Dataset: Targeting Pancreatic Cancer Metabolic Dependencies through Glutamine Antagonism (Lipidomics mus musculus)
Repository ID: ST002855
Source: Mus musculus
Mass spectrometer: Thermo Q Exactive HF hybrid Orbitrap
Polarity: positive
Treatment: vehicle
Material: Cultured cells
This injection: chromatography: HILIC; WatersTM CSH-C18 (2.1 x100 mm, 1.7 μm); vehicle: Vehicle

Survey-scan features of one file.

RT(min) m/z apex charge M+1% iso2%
19.52 564.8480 4.2e4 - - -
19.52 447.8587 4.2e4 - - -
19.52 549.8093 4.0e4 1 31 -
19.52 550.9968 3.9e4 - - -
19.52 563.8248 3.9e4 1 38 -
19.52 375.8105 3.9e4 - - -
19.52 476.7433 3.7e4 1 36 -
19.52 480.9027 3.6e4 - - -
19.52 595.8299 3.6e4 - - -
19.52 423.0404 3.5e4 - - -
19.52 478.9391 3.4e4 - - -
19.52 510.7653 3.3e4 - - -
19.52 582.7860 3.3e4 - - -
19.52 392.8300 3.3e4 - - -
19.52 516.8434 3.2e4 - - -
19.52 466.9030 3.2e4 - - -
19.52 450.8712 3.1e4 - - -
19.52 496.7496 3.1e4 - - -
19.52 378.9781 3.1e4 - - -
19.52 422.8246 3.0e4 - - -
19.52 652.7007 3.0e4 - - -
19.52 391.0503 2.9e4 - - -
19.52 596.7660 2.9e4 - - -
19.52 581.8139 2.9e4 - - -
19.52 578.7753 2.9e4 1 54 -
19.52 464.7229 2.9e4 - - -
19.52 666.7163 2.8e4 - - -
19.52 539.7525 2.8e4 - - -
19.52 492.9545 2.7e4 - - -
19.52 536.9811 2.7e4 - - -
19.52 350.9833 2.7e4 - - -
19.52 506.9705 2.6e4 - - -
19.52 609.8461 2.6e4 - - -
19.52 549.7727 2.5e4 - - -
19.52 452.8503 2.5e4 - - -
19.52 423.8118 2.4e4 - - -
19.52 565.0123 2.4e4 - - -
19.52 490.9024 2.4e4 - - -
19.52 535.7935 2.4e4 - - -
19.52 509.7571 2.4e4 - - -
19.52 582.7503 2.4e4 - - -
19.52 578.8635 2.3e4 - - -
19.52 504.9385 2.3e4 1 45 -
19.52 578.8276 2.3e4 - - -
19.52 375.8489 2.2e4 - - -
19.52 623.6975 2.2e4 - - -
19.52 470.8127 2.1e4 - - -
19.52 436.8913 2.1e4 - - -
19.52 536.8023 2.1e4 - - -
19.52 592.8429 2.1e4 - - -
19.52 466.8658 2.1e4 - - -
19.52 509.7206 2.0e4 - - -
19.52 363.0053 2.0e4 - - -
19.52 668.6964 2.0e4 - - -
19.52 584.7665 2.0e4 - - -
19.52 568.7347 1.9e4 - - -
19.52 380.8141 1.9e4 - - -
19.52 668.7319 1.9e4 - - -
19.52 535.7570 1.9e4 - - -
19.52 610.7811 1.9e4 - - -
19.52 350.9466 1.9e4 - - -
19.52 623.8619 1.9e4 - - -
19.52 666.7518 1.9e4 - - -
19.52 533.7810 1.9e4 - - -
19.52 490.9229 1.8e4 - - -
19.52 496.9140 1.8e4 - - -
19.52 465.0873 1.8e4 - - -
19.52 495.7780 1.8e4 - - -
19.52 480.8819 1.8e4 - - -
19.52 638.6848 1.8e4 - - -
19.52 538.7234 1.7e4 - - -
19.52 534.9653 1.7e4 - - -
19.52 363.9543 1.7e4 - - -
19.52 638.8488 1.7e4 - - -
19.52 421.0249 1.7e4 - - -
19.52 509.9213 1.7e4 - - -
19.52 368.8299 1.7e4 - - -
19.52 530.8590 1.7e4 - - -
19.52 609.6817 1.6e4 - - -
19.52 522.7658 1.6e4 - - -
19.52 473.8248 1.6e4 - - -
19.52 398.8254 1.6e4 - - -
19.52 536.7806 1.6e4 - - -
19.52 508.7495 1.6e4 - - -
19.52 638.7218 1.6e4 - - -
19.52 682.7475 1.5e4 - - -
19.52 683.6824 1.5e4 - - -
19.52 435.2131 1.5e4 - - -
19.52 525.7371 1.5e4 - - -
19.52 610.6902 1.5e4 - - -
19.52 697.6978 1.5e4 - - -
19.52 654.7170 1.5e4 - - -
19.52 491.9210 1.5e4 - - -
19.52 477.9051 1.5e4 - - -
19.52 550.7442 1.5e4 - - -
19.52 388.0146 1.5e4 - - -
19.52 654.7012 1.5e4 - - -
19.52 508.9132 1.4e4 - - -
19.52 476.9073 1.4e4 - - -
19.52 606.8594 1.4e4 - - -
19.52 387.0066 1.4e4 - - -
19.52 481.8535 1.4e4 - - -
19.52 594.8435 1.4e4 - - -
19.52 550.7961 1.4e4 - - -
19.52 475.8663 1.4e4 - - -
19.52 468.8667 1.4e4 - - -
19.52 365.7905 1.4e4 - - -
19.54 408.8456 1.5e5 - - -
19.54 423.8480 1.1e5 1 23 22
19.54 450.8350 1.0e5 1 12 -
19.54 464.8507 7.6e4 - - -
19.54 403.8419 7.3e4 - - -
19.54 381.8009 5.2e4 - - -
19.54 596.8019 5.1e4 - - -
19.54 420.8971 5.0e4 - - -
19.54 610.8176 4.8e4 - - -
19.54 364.9622 4.7e4 - - -
19.54 364.9257 4.7e4 - - -
19.54 450.9069 4.7e4 - - -
19.54 534.8013 4.6e4 - - -
19.54 380.8504 4.4e4 - - -
19.54 379.8059 4.3e4 - - -
19.54 523.7728 4.1e4 1 50 -
19.54 454.8300 3.3e4 - - -
19.54 608.8022 3.3e4 - - -
19.54 359.8423 3.2e4 - - -
19.54 577.8406 2.9e4 - - -
19.54 563.7884 2.7e4 1 48 -
19.54 593.8144 2.7e4 - - -
19.54 624.8333 2.7e4 - - -
19.54 396.8251 2.6e4 - - -
19.54 440.8146 2.6e4 - - -
19.54 361.9386 2.6e4 - - -
19.54 468.8459 2.5e4 - - -
19.54 438.8349 2.5e4 - - -
19.54 536.8166 2.3e4 - - -
19.54 610.8025 2.1e4 - - -
19.54 392.0220 2.0e4 - - -
19.54 364.9987 1.9e4 - - -
19.54 484.8284 1.9e4 - - -
19.54 412.8410 1.8e4 - - -
19.54 598.8026 1.8e4 - - -
19.54 375.9544 1.7e4 - - -
19.54 520.9862 1.7e4 - - -
19.54 494.8975 1.7e4 - - -
19.54 478.8877 1.6e4 - - -
19.54 382.8458 1.6e4 - - -
19.54 652.7363 1.6e4 - - -
19.54 547.7965 1.6e4 - - -
19.54 374.9340 1.6e4 - - -
19.54 555.7998 1.6e4 - - -
19.54 512.7653 1.6e4 - - -
19.54 612.8180 1.5e4 - - -
19.54 522.9501 1.5e4 - - -
19.54 433.8793 1.5e4 - - -
19.54 376.8088 1.5e4 - - -
19.54 378.0064 1.4e4 - - -
19.54 608.8228 1.4e4 - - -
19.54 487.8400 1.4e4 - - -
19.56 388.9860 9.6e4 1 16 -
19.56 579.8354 8.8e4 1 16 28
19.56 421.8533 8.3e4 - - -
19.56 417.8576 5.4e4 1 34 -
19.56 452.8872 4.2e4 - - -
19.56 478.8665 4.2e4 - - -
19.56 446.8630 3.9e4 - - -
19.56 437.8638 3.9e4 - - -
19.56 404.8405 3.4e4 - - -
19.56 390.8246 3.4e4 - - -
19.56 406.9729 3.3e4 - - -
19.56 593.8509 2.6e4 - - -
19.56 608.8386 2.4e4 - - -
19.56 397.8167 2.3e4 - - -
19.56 362.9829 2.2e4 - - -
19.56 454.8508 1.8e4 - - -
19.56 377.8971 1.7e4 - - -
19.56 596.8223 1.7e4 - - -
19.56 355.0706 1.5e4 - - -
19.56 489.8821 1.4e4 - - -
19.56 374.9476 1.4e4 - - -
19.58 407.0093 1.7e5 1 10 -
19.58 389.0225 6.3e4 - - -
19.58 478.2657 5.2e4 - - -
19.58 375.0069 4.8e4 - - -
19.58 448.9284 3.7e4 - - -
19.58 461.9104 3.5e4 - - -
19.58 405.0139 2.3e4 - - -
19.58 356.9752 2.0e4 - - -
19.58 383.8898 1.5e4 - - -
19.58 451.8792 1.4e4 - - -
19.58 491.8751 1.4e4 - - -
19.58 482.8617 1.4e4 - - -
19.60 407.0457 9.3e4 - - -
19.60 393.0300 4.5e4 - - -
19.60 378.9420 1.9e4 - - -
19.60 434.9129 1.4e4 - - -
19.63 464.3743 2.6e4 - - -
19.63 448.3642 1.5e4 - - -
19.72 892.8717 1.4e4 - - -
19.76 352.2335 1.1e5 - - -
